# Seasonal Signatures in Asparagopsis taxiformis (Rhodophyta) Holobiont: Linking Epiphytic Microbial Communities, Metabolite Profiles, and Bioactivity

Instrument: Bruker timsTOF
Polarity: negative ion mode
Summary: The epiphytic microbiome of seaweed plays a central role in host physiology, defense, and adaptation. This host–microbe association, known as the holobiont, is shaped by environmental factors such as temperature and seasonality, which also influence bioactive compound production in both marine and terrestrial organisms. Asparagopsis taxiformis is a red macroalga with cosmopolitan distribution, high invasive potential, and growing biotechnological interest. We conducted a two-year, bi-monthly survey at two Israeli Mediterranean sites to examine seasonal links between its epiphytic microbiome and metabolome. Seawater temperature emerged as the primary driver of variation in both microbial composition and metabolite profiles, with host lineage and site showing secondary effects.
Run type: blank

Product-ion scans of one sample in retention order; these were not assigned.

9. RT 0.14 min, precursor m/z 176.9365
106.0442;100,158.9234;92

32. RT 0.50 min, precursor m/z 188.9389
126.9047;100

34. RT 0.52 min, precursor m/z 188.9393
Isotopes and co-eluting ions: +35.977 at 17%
126.9031;100

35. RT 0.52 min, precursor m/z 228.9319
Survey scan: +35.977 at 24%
188.9392;100

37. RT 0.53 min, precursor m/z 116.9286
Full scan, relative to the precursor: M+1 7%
116.9261;100

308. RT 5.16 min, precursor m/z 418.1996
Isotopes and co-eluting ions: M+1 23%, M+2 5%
131.8313;31,190.0973;100,418.1969;69

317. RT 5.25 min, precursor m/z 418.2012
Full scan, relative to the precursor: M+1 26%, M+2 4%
116.9268;55,142.9975;32,163.0808;49,163.0891;58,190.0990;100,191.1026;32,309.1238;39,334.8910;37,355.8463;34,418.1949;76

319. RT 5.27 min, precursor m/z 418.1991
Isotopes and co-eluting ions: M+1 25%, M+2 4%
145.0768;29,163.0866;68,190.0996;84,199.1004;32,310.8681;26,418.2039;100

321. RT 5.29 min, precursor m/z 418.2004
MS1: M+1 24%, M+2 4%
116.9282;42,163.0852;54,188.9362;36,190.0995;96,218.0899;50,252.0895;36,311.1391;35,418.2027;100

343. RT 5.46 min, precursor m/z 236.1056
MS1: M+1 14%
192.1182;100,236.1066;76

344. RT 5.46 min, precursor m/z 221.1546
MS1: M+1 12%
220.1455;100,221.1569;83

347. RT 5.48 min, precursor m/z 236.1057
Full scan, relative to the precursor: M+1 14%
177.0926;100

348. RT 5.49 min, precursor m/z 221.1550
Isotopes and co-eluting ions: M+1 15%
205.1242;48,221.1553;100

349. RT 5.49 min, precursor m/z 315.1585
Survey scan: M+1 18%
220.1478;100

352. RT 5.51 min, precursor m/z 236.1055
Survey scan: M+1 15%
178.0931;100

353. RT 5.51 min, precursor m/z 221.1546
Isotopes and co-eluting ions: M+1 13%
205.1231;50,221.1548;100

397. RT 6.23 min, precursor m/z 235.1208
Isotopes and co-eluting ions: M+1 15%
177.0916;100,235.1203;56

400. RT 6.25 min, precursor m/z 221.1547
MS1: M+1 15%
221.1541;100

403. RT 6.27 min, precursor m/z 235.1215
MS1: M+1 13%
148.0549;16,177.0923;100,177.1121;13,191.1046;11,207.1364;23,218.0945;25,220.0976;39,235.1220;69

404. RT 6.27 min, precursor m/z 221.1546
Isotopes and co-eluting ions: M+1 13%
205.1239;25,221.1552;100

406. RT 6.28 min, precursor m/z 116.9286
116.9292;100

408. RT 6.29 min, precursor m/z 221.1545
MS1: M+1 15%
221.1540;100

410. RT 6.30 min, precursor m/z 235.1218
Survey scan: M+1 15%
177.0914;100,218.0936;18,218.0961;18,235.1228;39

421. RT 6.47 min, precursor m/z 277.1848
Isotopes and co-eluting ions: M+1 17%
277.1858;100

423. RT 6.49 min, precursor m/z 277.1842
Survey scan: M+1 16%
277.1739;18,277.1852;100

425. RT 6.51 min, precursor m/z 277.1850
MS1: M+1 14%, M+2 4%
277.1844;100

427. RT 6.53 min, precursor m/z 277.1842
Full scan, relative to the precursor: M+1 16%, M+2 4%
277.1837;100

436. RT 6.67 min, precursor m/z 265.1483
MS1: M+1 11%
265.1484;100

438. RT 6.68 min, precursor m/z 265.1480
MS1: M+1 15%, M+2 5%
265.1464;100

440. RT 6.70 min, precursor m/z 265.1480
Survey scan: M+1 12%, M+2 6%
265.1432;90,265.1498;100

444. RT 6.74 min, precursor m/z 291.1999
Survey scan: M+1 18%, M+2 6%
291.1868;35,291.1982;100

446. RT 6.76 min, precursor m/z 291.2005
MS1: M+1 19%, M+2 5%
291.1997;100

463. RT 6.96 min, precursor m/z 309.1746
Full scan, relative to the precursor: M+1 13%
204.9127;25,291.0123;23,309.1743;100

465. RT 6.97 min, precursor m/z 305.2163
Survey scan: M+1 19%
138.9102;14,305.2139;100

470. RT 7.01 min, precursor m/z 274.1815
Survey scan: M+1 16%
188.9380;100,206.9510;26,217.1112;71,274.1813;30

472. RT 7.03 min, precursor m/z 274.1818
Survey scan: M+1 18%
162.9611;11,188.9381;100,206.9511;21,217.1109;47,274.1809;19

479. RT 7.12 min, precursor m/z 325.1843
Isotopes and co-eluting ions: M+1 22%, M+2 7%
325.1838;100

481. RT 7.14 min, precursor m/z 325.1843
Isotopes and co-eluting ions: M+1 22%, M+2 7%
183.0139;9,325.1837;100

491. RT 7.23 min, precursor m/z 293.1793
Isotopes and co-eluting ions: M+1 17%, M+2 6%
188.9398;100,221.1567;25,293.1813;80

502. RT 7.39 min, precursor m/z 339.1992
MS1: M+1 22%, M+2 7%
188.9398;9,339.1990;100

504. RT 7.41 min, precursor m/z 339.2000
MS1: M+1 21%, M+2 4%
339.1998;100

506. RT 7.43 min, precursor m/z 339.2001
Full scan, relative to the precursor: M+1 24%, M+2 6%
339.1997;100

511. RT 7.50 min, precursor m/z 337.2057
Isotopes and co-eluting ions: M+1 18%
334.8911;22,337.2050;100

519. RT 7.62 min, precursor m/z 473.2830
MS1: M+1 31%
403.0171;12,473.2837;100

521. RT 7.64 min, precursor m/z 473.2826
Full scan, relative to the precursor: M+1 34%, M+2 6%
400.8493;14,454.9073;10,473.2844;100

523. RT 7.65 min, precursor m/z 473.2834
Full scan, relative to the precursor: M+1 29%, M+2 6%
116.9282;13,256.0788;17,473.2813;100

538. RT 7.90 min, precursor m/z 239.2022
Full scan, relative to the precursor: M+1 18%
221.0662;100

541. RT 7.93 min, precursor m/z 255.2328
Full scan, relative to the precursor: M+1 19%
154.9449;18,222.0695;19,255.2329;100

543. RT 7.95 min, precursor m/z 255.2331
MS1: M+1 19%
255.2341;100

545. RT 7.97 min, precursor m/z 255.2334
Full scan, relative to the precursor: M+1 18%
250.3547;11,255.2333;100

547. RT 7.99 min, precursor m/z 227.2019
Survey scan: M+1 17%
188.9418;40,227.2012;100
